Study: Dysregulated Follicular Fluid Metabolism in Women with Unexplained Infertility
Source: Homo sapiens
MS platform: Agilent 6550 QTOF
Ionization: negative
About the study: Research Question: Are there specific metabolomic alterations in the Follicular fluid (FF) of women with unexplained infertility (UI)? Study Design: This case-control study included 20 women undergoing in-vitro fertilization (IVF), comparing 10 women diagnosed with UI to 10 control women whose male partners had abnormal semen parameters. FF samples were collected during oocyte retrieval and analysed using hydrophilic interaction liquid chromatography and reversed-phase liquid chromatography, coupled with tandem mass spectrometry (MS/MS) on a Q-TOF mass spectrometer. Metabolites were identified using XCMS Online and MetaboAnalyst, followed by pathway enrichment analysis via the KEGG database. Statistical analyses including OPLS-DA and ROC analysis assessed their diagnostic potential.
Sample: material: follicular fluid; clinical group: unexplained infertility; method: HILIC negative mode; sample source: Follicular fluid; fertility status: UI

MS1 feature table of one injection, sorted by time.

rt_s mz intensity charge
810 191.0558 4.0e2 -
810 221.9898 3.7e2 -
811 330.9984 1.2e3 -
811 208.9841 1.1e3 -
811 244.9844 1.1e3 -
811 192.9873 1.0e3 -
811 128.0098 9.6e2 -
811 134.0184 8.8e2 -
811 127.0013 7.3e2 -
811 209.0021 7.2e2 -
811 352.9943 6.7e2 -
811 465.0131 5.9e2 -
811 463.0216 5.4e2 -
811 401.2009 4.3e2 -
811 459.0839 4.0e2 -
812 293.1778 1.2e3 -
812 278.9934 9.2e2 -
812 320.9977 9.0e2 -
812 220.8445 8.8e2 -
812 325.0019 8.5e2 -
812 257.0706 6.3e2 -
812 110.0274 4.7e2 -
812 337.2389 4.7e2 -
812 437.0068 4.1e2 -
812 340.2037 3.3e2 -
814 354.9989 7.6e2 -
814 374.9945 5.8e2 -
814 439.0010 5.6e2 -
814 297.2435 4.7e2 -
814 188.0026 3.8e2 -
814 263.0848 3.6e2 -
816 356.9972 1.2e3 -
816 230.9887 1.0e3 -
816 339.2549 8.6e2 -
816 346.9935 8.1e2 -
816 195.0062 7.1e2 -
816 449.0122 6.3e2 -
816 115.0392 5.3e2 -
816 539.2489 5.0e2 -
818 425.1986 1.2e3 -
818 234.9936 1.0e3 -
818 334.9936 9.5e2 -
818 270.9812 9.2e2 -
818 224.9965 8.9e2 -
818 383.0021 8.0e2 -
818 364.9997 7.8e2 -
818 254.0443 7.5e2 -
818 145.0110 7.3e2 -
818 263.0128 6.4e2 -
818 285.0397 6.4e2 -
818 135.0441 3.8e2 -
819 167.8360 1.2e3 -
819 336.9936 1.2e3 -
819 242.9886 1.1e3 -
819 187.0004 1.1e3 -
819 340.9992 7.9e2 -
819 157.0255 6.9e2 -
819 483.2905 3.7e2 -
820 250.9971 1.3e3 -
820 348.9977 9.3e2 -
820 245.0064 7.8e2 -
820 411.0057 6.0e2 -
820 370.1232 6.0e2 -
820 141.0186 4.6e2 -
820 485.2773 3.3e2 -
823 204.9867 1.3e3 -
823 260.9974 1.2e3 -
823 398.9976 7.3e2 -
823 100.9452 7.3e2 -
823 269.1381 6.3e2 -
823 403.0039 5.1e2 -
823 170.0181 4.4e2 -
823 181.8375 3.4e2 -
825 236.9928 1.4e3 -
825 290.9974 1.2e3 -
825 184.8755 1.2e3 -
825 463.3416 8.6e2 -
825 190.0157 7.7e2 -
825 419.0746 6.8e2 -
825 404.9983 6.1e2 -
825 371.9069 6.0e2 -
825 177.0396 5.9e2 -
825 441.0129 4.1e2 -
827 307.0016 1.1e3 -
827 172.9989 6.7e2 -
827 293.1248 6.3e2 -
827 202.0652 5.9e2 -
827 177.9038 5.3e2 -
827 490.9604 4.5e2 -
827 461.3210 4.4e2 -
827 134.9740 4.4e2 -
827 398.1691 3.7e2 -
827 608.2697 3.7e2 -
828 222.9904 1.3e3 -
828 286.9964 1.2e3 -
828 401.0089 9.9e2 -
828 202.0716 7.7e2 -
828 144.0454 7.4e2 -
828 216.0880 7.4e2 -
828 256.8217 7.4e2 -
828 135.0044 7.0e2 -
828 346.0888 6.9e2 -
828 363.0067 6.6e2 -
828 373.9034 6.1e2 -
828 171.0665 5.5e2 -
828 235.0393 5.0e2 -
828 159.0290 4.5e2 -
828 156.9429 2.9e2 -
830 254.9916 1.0e3 -
830 234.9893 1.0e3 -
830 296.9925 9.8e2 -
830 273.0353 9.7e2 -
830 190.0870 9.0e2 -
830 386.9908 8.0e2 -
830 122.0240 7.5e2 -
830 466.2518 7.0e2 -
830 413.0047 6.6e2 -
830 193.0536 5.7e2 -
830 261.8126 5.2e2 -
830 172.9594 5.0e2 -
830 654.2760 3.8e2 -
830 468.3759 3.3e2 -
831 199.0025 1.3e3 -
831 129.0180 1.1e3 -
831 369.0038 1.0e3 -
831 206.9893 9.6e2 -
831 340.2026 4.2e2 -
834 284.9922 1.2e3 -
834 333.0007 1.1e3 -
834 250.9934 1.0e3 -
834 314.9965 9.9e2 -
834 450.3051 7.5e2 -
834 164.0728 6.4e2 -
834 195.0388 5.0e2 -
834 102.9988 4.5e2 -
834 161.8429 3.1e2 -
836 292.9886 1.3e3 -
836 461.0043 5.1e2 -
836 250.0394 3.8e2 -
836 202.9485 3.5e2 -
839 211.0006 8.9e2 -
839 308.9927 7.2e2 -
839 279.2338 4.2e2 -
839 453.3217 4.0e2 -
840 171.8308 1.2e3 -
840 230.9943 9.0e2 -
840 384.9952 7.6e2 -
840 287.0140 6.3e2 -
840 137.8908 5.8e2 -
840 156.9903 5.2e2 -
840 288.0678 3.7e2 -
840 449.0953 3.2e2 -
840 636.0647 3.1e2 -
842 192.9905 1.2e3 -
842 197.0000 1.0e3 -
842 216.0603 6.6e2 -
842 409.0176 5.0e2 -
842 463.0242 4.1e2 -
842 483.0184 3.1e2 -
845 224.0528 1.3e3 -
845 302.9917 1.2e3 -
845 334.9946 8.8e2 -
845 204.9854 8.7e2 -
845 368.9928 8.3e2 -
845 226.9925 7.5e2 -
847 233.0035 8.8e2 -
847 240.9940 8.7e2 -
847 635.0577 8.4e2 -
847 157.8634 7.4e2 -
847 157.0148 7.2e2 -
847 381.0016 7.1e2 -
847 435.0838 6.9e2 -
847 138.9993 6.6e2 -
847 391.0102 5.6e2 -
850 298.9947 1.1e3 -
850 399.0064 1.1e3 -
850 176.0433 9.7e2 -
850 294.9967 9.6e2 -
850 288.9916 8.7e2 -
850 379.0032 6.6e2 -
850 267.0653 6.1e2 -
850 174.9547 4.9e2 -
850 178.8802 4.9e2 -
850 391.0951 4.0e2 -
851 300.0396 1.1e3 -
851 350.9988 7.9e2 -
851 193.8135 7.6e2 -
851 371.0017 5.8e2 -
852 250.9917 9.9e2 -
852 216.9940 9.3e2 -
852 286.9926 9.0e2 -
852 352.9936 6.6e2 -
852 295.0323 5.9e2 -
852 253.8262 5.6e2 -
853 266.9889 1.2e3 -
853 278.9861 8.8e2 -
853 331.0040 7.0e2 -
853 127.0027 6.3e2 -
853 209.0471 5.6e2 -
853 130.9946 5.3e2 -
